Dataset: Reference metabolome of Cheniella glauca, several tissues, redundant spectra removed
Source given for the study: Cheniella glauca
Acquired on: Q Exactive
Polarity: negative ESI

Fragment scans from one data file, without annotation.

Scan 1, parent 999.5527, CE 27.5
71.012[10], 89.023[8], 101.023[7], 111.080[9], 113.023[4], 169.122[4], 197.117[48], 211.133[7]
291.196[19], 309.207[100], 310.210[7], 397.135[20], 415.145[14], 707.348[4]

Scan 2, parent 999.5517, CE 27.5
71.012[54], 85.028[14], 89.023[41], 96.959[47], 101.023[42], 111.081[17], 113.023[22], 125.023[12]
195.139[13], 197.118[34], 209.118[24], 211.133[12], 245.191[16], 289.181[55], 291.196[76], 293.212[100]
307.192[59], 309.207[57], 310.211[14], 311.222[14], 397.135[55], 415.145[31]

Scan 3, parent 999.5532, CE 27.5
71.013[12], 89.023[9], 96.959[5], 101.023[9], 111.080[9], 113.023[4], 169.123[4], 197.118[46]
211.133[7], 291.197[25], 309.207[100], 310.210[6], 397.135[22], 415.146[14], 707.349[4]

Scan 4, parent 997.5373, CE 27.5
71.012[34], 85.028[9], 87.007[9], 89.023[25], 101.023[24], 111.080[11], 113.023[13], 125.023[9]
179.055[8], 195.138[8], 197.118[52], 209.118[16], 211.133[11], 245.191[13], 289.181[60], 291.197[27]
293.212[36], 305.176[15], 307.191[62], 309.207[100], 397.135[52], 415.146[25]

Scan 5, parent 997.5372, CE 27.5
71.013[22], 85.028[5], 89.023[16], 97.028[5], 101.023[16], 111.080[11], 113.023[9], 119.034[6]
125.023[6], 179.055[6], 191.143[6], 197.118[58], 209.118[14], 211.133[11], 245.191[12], 263.201[7]
289.181[43], 291.197[17], 307.191[51], 309.207[100], 397.135[32], 415.146[19]

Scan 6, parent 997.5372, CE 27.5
71.012[20], 87.008[5], 89.023[14], 96.959[24], 97.028[5], 101.023[14], 109.065[10], 111.080[8]
113.023[8], 119.034[5], 125.023[6], 179.055[5], 197.118[39], 211.133[6], 235.082[4], 289.181[100]
290.184[4], 291.196[23], 307.191[6], 309.207[82], 397.135[41], 415.145[16]

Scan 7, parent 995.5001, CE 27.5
83.013[17], 109.028[14], 125.023[100], 137.023[84], 146.036[27], 164.011[20], 165.018[50], 167.034[32]
174.031[16], 179.034[20], 271.134[35], 277.217[21], 313.145[24], 325.145[15], 419.186[20], 827.457[21]
839.459[18], 857.469[13], 933.501[20], 977.488[100], 978.495[21], 995.499[74]

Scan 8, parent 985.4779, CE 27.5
71.013[17], 89.023[13], 96.959[30], 101.023[11], 116.928[12], 125.023[6], 179.055[6], 197.118[22]
209.118[70], 211.134[6], 227.129[17], 291.197[15], 309.207[100], 310.209[6], 397.135[55], 415.146[20]
607.259[13], 689.339[13], 707.350[15], 899.462[5], 917.469[5], 985.478[57]

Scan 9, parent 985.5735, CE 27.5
71.012[13], 85.028[9], 89.023[11], 96.959[8], 101.023[9], 113.023[5], 125.023[4], 171.102[28]
179.055[5], 211.133[13], 229.144[9], 277.217[20], 291.197[5], 293.212[7], 309.207[12], 311.222[6]
327.217[100], 328.221[7], 397.135[24], 415.146[17], 707.350[6], 725.360[5]

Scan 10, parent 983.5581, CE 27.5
71.012[16], 87.007[4], 89.023[13], 96.959[8], 101.023[11], 111.080[10], 113.023[6], 125.023[5]
179.055[5], 195.138[7], 197.118[43], 211.133[7], 223.133[6], 235.082[4], 275.201[5], 291.197[14]
293.212[100], 294.216[8], 309.207[96], 310.210[7], 397.135[36], 415.145[25]

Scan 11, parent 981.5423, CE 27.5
71.013[18], 85.028[5], 87.008[5], 89.023[14], 96.959[11], 97.028[5], 101.023[12], 113.023[7]
125.023[5], 163.112[5], 191.144[6], 195.138[7], 209.118[12], 223.134[6], 235.082[5], 245.190[10]
289.181[46], 293.212[100], 294.215[7], 307.191[47], 397.135[34], 415.146[15]

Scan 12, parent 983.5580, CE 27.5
71.012[16], 87.007[4], 89.023[11], 96.959[6], 101.023[11], 111.080[6], 113.023[7], 125.023[5]
179.055[5], 195.138[8], 197.118[30], 211.133[5], 223.133[6], 275.202[5], 291.196[18], 293.212[100]
294.215[5], 309.207[74], 397.135[31], 415.145[18]

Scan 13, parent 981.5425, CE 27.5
71.013[15], 89.023[12], 101.023[11], 109.065[8], 113.023[6], 125.023[4], 179.055[4], 195.138[9]
223.133[5], 245.191[4], 275.201[4], 289.181[85], 290.185[6], 293.212[100], 294.215[6], 307.192[5]
397.135[34], 415.145[15]

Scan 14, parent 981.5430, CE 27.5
71.012[24], 85.028[7], 89.023[18], 101.023[15], 113.023[10], 125.023[7], 165.127[8], 171.101[7]
195.138[10], 209.118[15], 223.133[8], 227.128[9], 263.201[9], 277.217[14], 289.181[11], 293.212[100]
294.216[7], 307.191[39], 397.135[33], 415.147[12], 607.259[9], 883.466[11]

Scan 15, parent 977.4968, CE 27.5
71.012[16], 89.023[14], 96.959[16], 97.028[6], 101.023[10], 113.023[9], 125.024[7], 141.015[8]
163.112[6], 197.118[18], 209.118[100], 209.138[5], 211.133[12], 227.128[16], 235.082[6], 291.196[20]
309.207[83], 310.211[5], 379.122[5], 397.135[36], 415.147[14], 447.134[9]

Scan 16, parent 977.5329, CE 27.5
71.013[17], 89.023[11], 101.023[10], 113.023[6], 183.139[6], 195.138[7], 211.133[71], 223.134[5]
235.082[5], 275.202[6], 293.212[100], 294.216[7], 379.125[5], 397.135[40], 415.146[14], 591.265[4]
609.278[14], 691.357[5]

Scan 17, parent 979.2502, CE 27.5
72.992[12], 117.033[17], 145.028[100], 401.087[78], 402.091[5]

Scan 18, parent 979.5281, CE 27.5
71.013[20], 71.049[9], 72.992[5], 85.028[5], 87.008[6], 89.023[15], 95.049[7], 101.023[15]
109.065[7], 113.024[8], 141.016[19], 179.055[7], 195.138[7], 223.134[5], 249.149[5], 287.165[36]
293.212[100], 294.215[7], 305.176[88], 309.206[5], 397.136[29], 415.145[17]

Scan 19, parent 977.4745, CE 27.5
72.992[28], 88.987[19], 103.003[8], 146.036[8], 147.044[4], 175.039[7], 176.047[5], 190.063[11]
211.133[6], 271.134[12], 277.217[11], 283.134[10], 299.129[5], 301.144[8], 313.146[6], 315.160[25]
325.144[9], 329.139[5], 333.171[7], 343.155[4], 887.482[8], 977.474[100]

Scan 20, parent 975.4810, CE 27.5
71.012[16], 83.049[5], 87.007[6], 89.023[12], 96.959[24], 101.023[12], 113.023[9], 125.023[9]
163.112[11], 165.128[5], 179.055[5], 185.117[5], 207.102[6], 209.117[100], 211.132[7], 227.128[13]
245.191[8], 289.181[38], 307.191[39], 397.135[32], 415.146[9], 915.458[7]

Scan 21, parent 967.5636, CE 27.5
71.013[24], 85.028[7], 87.008[5], 89.023[19], 97.028[5], 101.023[17], 111.080[4], 113.023[11]
119.034[5], 125.023[9], 171.102[5], 179.055[5], 197.118[22], 211.134[6], 235.082[8], 277.217[65]
291.197[31], 309.207[100], 310.211[5], 379.124[5], 397.135[51], 415.145[17]

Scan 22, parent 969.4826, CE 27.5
71.013[15], 87.008[5], 89.023[13], 96.959[17], 101.023[10], 125.023[8], 209.118[73], 211.133[12]
227.128[13], 235.081[5], 293.212[100], 294.215[6], 309.207[20], 379.122[7], 397.135[61], 415.145[16]
589.250[6], 607.261[18], 673.344[9], 691.355[7], 901.484[5], 969.484[59]

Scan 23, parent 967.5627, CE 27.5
71.012[20], 85.028[5], 87.007[5], 89.023[16], 97.028[9], 101.023[14], 113.023[8], 125.023[7]
165.128[4], 171.102[6], 179.055[5], 235.082[6], 277.217[55], 291.197[42], 309.207[100], 310.210[5]
379.124[4], 397.135[44], 415.145[14]

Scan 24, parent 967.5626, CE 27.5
71.012[19], 85.028[4], 87.007[5], 89.023[13], 97.028[5], 101.023[13], 113.023[8], 125.023[6]
179.055[5], 197.118[21], 211.133[5], 235.082[5], 277.217[46], 291.196[38], 309.207[100], 310.211[8]
397.135[33], 415.146[14]

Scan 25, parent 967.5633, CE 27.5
71.013[8], 89.023[6], 101.023[5], 195.138[8], 223.133[6], 275.201[5], 293.212[100], 294.215[4]
397.135[15], 415.145[9]

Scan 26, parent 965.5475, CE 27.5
71.012[17], 89.023[14], 101.023[12], 109.065[7], 113.023[7], 125.023[5], 179.055[5], 235.082[5]
245.191[6], 277.217[47], 289.181[100], 290.184[6], 307.191[7], 379.125[5], 397.135[33], 415.145[10]

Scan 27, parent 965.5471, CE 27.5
71.012[20], 85.028[5], 87.007[4], 89.023[17], 101.023[16], 109.065[8], 113.023[8], 119.034[6]
125.023[7], 161.045[4], 179.055[6], 235.082[6], 245.190[4], 277.217[63], 289.181[100], 290.184[6]
307.191[5], 379.124[5], 397.135[48], 415.145[11]

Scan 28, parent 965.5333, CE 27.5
165.127[21], 183.138[90], 209.118[7], 227.128[100], 228.132[5]

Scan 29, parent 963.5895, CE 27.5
71.012[17], 85.028[9], 89.023[15], 101.023[12], 113.023[7], 119.034[4], 125.023[5], 171.102[22]
211.133[10], 229.144[7], 235.082[5], 255.233[34], 309.207[7], 327.217[100], 328.221[5], 397.135[54]
415.145[17], 653.375[5], 707.350[6]

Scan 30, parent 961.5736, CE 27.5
71.013[40], 85.028[11], 87.007[8], 89.023[32], 101.023[28], 113.023[15], 119.034[11], 125.023[12]
153.091[17], 171.102[37], 209.118[45], 235.082[9], 255.233[100], 289.180[14], 307.191[75], 325.202[57]
379.124[9], 397.135[80], 415.145[19], 705.334[11], 943.560[27], 961.574[18]

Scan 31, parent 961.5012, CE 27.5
71.013[27], 85.028[7], 87.007[6], 89.023[20], 96.959[8], 101.023[17], 111.080[7], 113.023[8]
125.023[13], 183.138[10], 197.117[37], 209.118[10], 211.133[100], 235.082[7], 291.197[24], 293.213[12]
309.207[93], 379.122[6], 397.135[48], 415.146[18], 609.275[8], 689.334[6]

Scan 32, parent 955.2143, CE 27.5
71.012[4], 107.013[11], 119.049[36], 123.008[16], 125.023[78], 139.003[4], 140.010[4], 145.028[7]
151.002[10], 163.039[15], 169.013[100], 170.016[5], 210.068[6], 211.076[13], 313.056[53], 477.103[13]
525.141[13], 785.189[6], 937.202[38], 938.204[6], 955.217[12]

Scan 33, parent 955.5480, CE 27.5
71.012[21], 85.028[5], 87.007[6], 88.987[19], 89.023[18], 101.023[13], 113.023[7], 116.927[13]
125.023[7], 209.117[100], 210.122[5], 227.129[14], 235.082[9], 255.232[48], 379.121[20], 397.135[36]
415.147[8], 653.377[7]

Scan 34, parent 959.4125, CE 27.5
72.992[21], 103.002[8], 146.036[8], 174.032[5], 175.039[8], 176.047[6], 188.047[6], 190.063[14]
200.047[6], 209.118[19], 271.134[11], 283.134[10], 301.144[10], 313.144[5], 315.160[27], 325.144[8]
329.139[5], 333.170[6], 343.154[6], 837.389[7], 927.383[9], 959.412[100]

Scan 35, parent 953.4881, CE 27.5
71.013[31], 78.957[8], 82.953[19], 89.023[18], 96.959[66], 101.023[10], 113.024[12], 116.927[17]
195.139[9], 209.118[10], 211.133[69], 291.195[8], 293.212[100], 307.191[10], 397.135[51], 415.143[13]
591.263[11], 609.273[22], 673.343[8], 691.360[9], 885.478[9], 953.488[76]

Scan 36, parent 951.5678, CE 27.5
71.013[13], 89.023[11], 101.023[10], 113.023[5], 125.023[4], 179.055[5], 195.138[6], 223.134[4]
235.082[5], 275.201[6], 277.217[37], 293.212[100], 294.215[6], 379.124[4], 397.135[29], 415.146[12]

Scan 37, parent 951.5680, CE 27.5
71.012[17], 85.028[4], 87.008[5], 89.023[14], 101.023[12], 113.023[7], 119.034[4], 125.023[6]
195.138[5], 223.133[5], 235.082[6], 275.202[5], 277.217[43], 293.212[100], 294.216[5], 397.135[39]
415.145[12]

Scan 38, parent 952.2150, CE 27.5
109.028[6], 148.016[9], 149.024[6], 151.003[9], 177.019[19], 178.997[6], 204.030[12], 230.008[5]
255.030[6], 271.025[17], 300.027[18], 301.035[12], 317.030[8], 340.046[15], 357.049[7], 358.056[9]
368.098[13], 394.078[15], 447.093[28], 486.106[7], 504.115[100], 505.118[8]

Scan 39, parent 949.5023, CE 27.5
71.012[16], 83.049[6], 89.023[11], 96.959[76], 97.065[7], 101.023[10], 113.023[6], 125.023[5]
171.102[12], 179.055[4], 193.123[8], 209.118[72], 225.149[12], 227.128[8], 235.081[4], 243.160[6]
341.233[100], 342.237[6], 397.135[28], 415.145[12]

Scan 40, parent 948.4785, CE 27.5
71.012[38], 72.072[13], 87.008[15], 89.023[19], 96.959[47], 209.118[100], 210.121[40], 227.129[18]
277.216[57], 278.222[32], 295.848[13], 397.134[61], 398.139[24], 399.138[26]

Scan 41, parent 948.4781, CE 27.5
71.013[41], 89.023[18], 96.959[75], 101.023[15], 195.767[11], 209.118[100], 210.121[36], 227.129[20]
251.194[12], 277.217[52], 278.221[31], 279.222[15], 397.135[36], 398.140[15], 408.035[14], 508.979[14]
757.870[14], 782.121[13]

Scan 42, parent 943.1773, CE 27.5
110.000[5], 139.003[7], 151.002[5], 165.990[6], 178.998[5], 243.028[6], 255.030[7], 270.015[4]
271.025[32], 287.020[14], 299.020[17], 300.027[28], 301.035[10], 316.022[43], 317.029[18], 463.088[34]
479.082[100], 480.087[10]

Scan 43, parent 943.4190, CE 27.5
71.013[7], 72.992[32], 103.003[18], 121.029[12], 122.036[7], 137.024[8], 146.037[11], 175.039[8]
188.047[7], 190.063[14], 200.047[7], 209.118[7], 211.133[38], 271.134[14], 283.134[11], 299.128[7]
301.144[11], 315.160[29], 325.144[8], 333.172[8], 911.396[8], 943.415[100]

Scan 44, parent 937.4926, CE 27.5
71.013[5], 99.924[10], 116.927[100], 117.927[4], 211.133[16], 277.217[11], 397.135[8], 609.276[4]
937.501[8]

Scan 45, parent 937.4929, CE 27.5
71.012[19], 72.992[8], 75.007[8], 89.023[11], 101.023[8], 108.999[6], 113.023[10], 114.035[7]
116.927[68], 125.023[7], 158.082[7], 211.133[100], 277.216[52], 290.816[7], 379.125[23], 384.233[7]
389.029[7], 397.136[49], 415.144[15], 591.267[14], 609.278[10], 937.491[49]

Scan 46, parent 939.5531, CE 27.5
71.012[17], 89.023[12], 101.023[14], 113.023[7], 161.045[4], 183.138[5], 211.133[100], 235.081[6]
255.233[61], 379.126[10], 397.135[35], 415.145[5], 591.267[9], 609.276[4], 653.372[9]

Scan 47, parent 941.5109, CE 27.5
71.013[22], 85.028[6], 87.007[6], 89.023[17], 101.023[16], 113.023[9], 125.023[7], 161.044[4]
179.055[5], 195.138[9], 205.123[9], 223.133[100], 235.082[5], 277.217[73], 278.220[4], 379.124[11]
397.135[59], 415.145[11], 603.265[10], 621.274[7], 675.357[5]

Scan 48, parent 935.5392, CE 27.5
71.013[14], 96.959[6], 171.101[4], 192.115[7], 220.146[44], 221.154[100], 222.158[5], 236.105[89]
293.176[65]

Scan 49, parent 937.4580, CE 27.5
71.013[20], 89.023[9], 96.959[10], 101.023[15], 116.927[17], 175.024[14], 197.118[35], 209.117[12]
211.133[56], 227.129[12], 253.093[18], 275.074[13], 291.197[27], 293.212[17], 309.207[100], 327.217[19]
397.135[47], 415.145[14], 545.302[10], 609.276[11], 901.477[17], 937.455[44]

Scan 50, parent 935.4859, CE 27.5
71.012[12], 83.049[4], 85.028[8], 89.023[8], 96.959[9], 101.023[9], 113.023[5], 163.112[4]
171.102[20], 209.118[56], 211.133[11], 227.128[6], 229.144[9], 309.207[8], 327.218[100], 328.221[6]
397.135[30], 415.146[13], 707.349[4]

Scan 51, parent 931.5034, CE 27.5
71.012[13], 89.023[9], 101.023[11], 113.023[8], 125.023[4], 209.118[100], 213.148[4], 227.128[25]
235.082[5], 255.233[56], 379.124[31], 397.136[62], 415.143[9], 589.251[12], 607.260[7], 635.367[9]
653.372[17], 845.488[8], 914.609[5], 931.501[52]

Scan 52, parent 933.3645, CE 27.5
78.958[4], 96.959[100]

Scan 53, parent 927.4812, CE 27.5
71.012[11], 89.023[7], 101.023[7], 183.138[7], 211.133[100], 212.136[5], 379.124[5], 397.135[17]
591.265[16], 609.276[13], 785.395[5], 803.407[6]

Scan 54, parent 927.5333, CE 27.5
71.012[8], 87.008[4], 88.987[44], 89.023[10], 97.065[8], 101.023[8], 171.102[12], 185.117[4]
191.144[5], 193.122[7], 209.118[10], 211.133[6], 223.133[9], 225.149[14], 235.082[5], 243.160[6]
245.190[10], 253.092[19], 289.181[44], 307.191[49], 323.222[6], 341.233[100]

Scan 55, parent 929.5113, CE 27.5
71.013[17], 87.008[5], 89.023[13], 101.023[12], 113.023[8], 125.023[7], 179.055[5], 183.138[6]
211.133[100], 212.137[5], 235.082[5], 277.217[60], 278.221[4], 379.124[11], 397.135[44], 415.146[9]
591.265[6], 609.275[6]

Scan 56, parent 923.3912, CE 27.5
72.992[23], 87.007[5], 96.959[7], 103.003[10], 146.036[8], 175.039[8], 176.047[6], 188.047[6]
190.063[14], 200.047[6], 211.134[9], 223.133[8], 271.135[11], 283.134[11], 299.128[7], 301.144[10]
313.145[5], 315.160[29], 325.144[8], 333.171[6], 833.392[9], 923.391[100]

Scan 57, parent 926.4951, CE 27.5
71.012[27], 89.023[28], 172.147[19], 209.117[100], 210.122[52], 255.232[43], 397.134[58], 449.197[20]
551.588[18], 713.392[19], 765.872[23]

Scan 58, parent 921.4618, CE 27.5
71.012[13], 89.023[11], 96.959[9], 101.023[6], 125.023[6], 195.139[5], 209.117[7], 211.133[56]
235.082[5], 253.093[6], 293.212[100], 294.215[11], 309.208[5], 341.232[5], 397.134[43], 415.145[16]
591.270[8], 609.274[17], 673.346[7], 691.355[8], 885.485[12], 921.461[46]

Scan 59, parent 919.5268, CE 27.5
69.033[4], 71.012[25], 83.012[4], 89.023[17], 101.023[15], 113.023[7], 125.024[7], 143.033[4]
161.044[5], 167.107[4], 195.138[8], 205.123[9], 223.133[100], 235.081[7], 255.232[65], 379.124[14]
397.135[58], 415.143[14], 603.264[13], 621.277[9], 653.377[11], 859.506[5]

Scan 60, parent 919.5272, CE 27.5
71.013[24], 73.028[6], 85.028[5], 87.007[5], 89.023[18], 101.023[21], 113.023[10], 116.927[20]
125.024[6], 195.138[12], 205.123[9], 223.133[100], 235.082[6], 255.233[84], 256.235[5], 379.126[13]
397.135[53], 415.146[8], 603.264[13], 621.272[8], 653.377[10], 859.503[9]
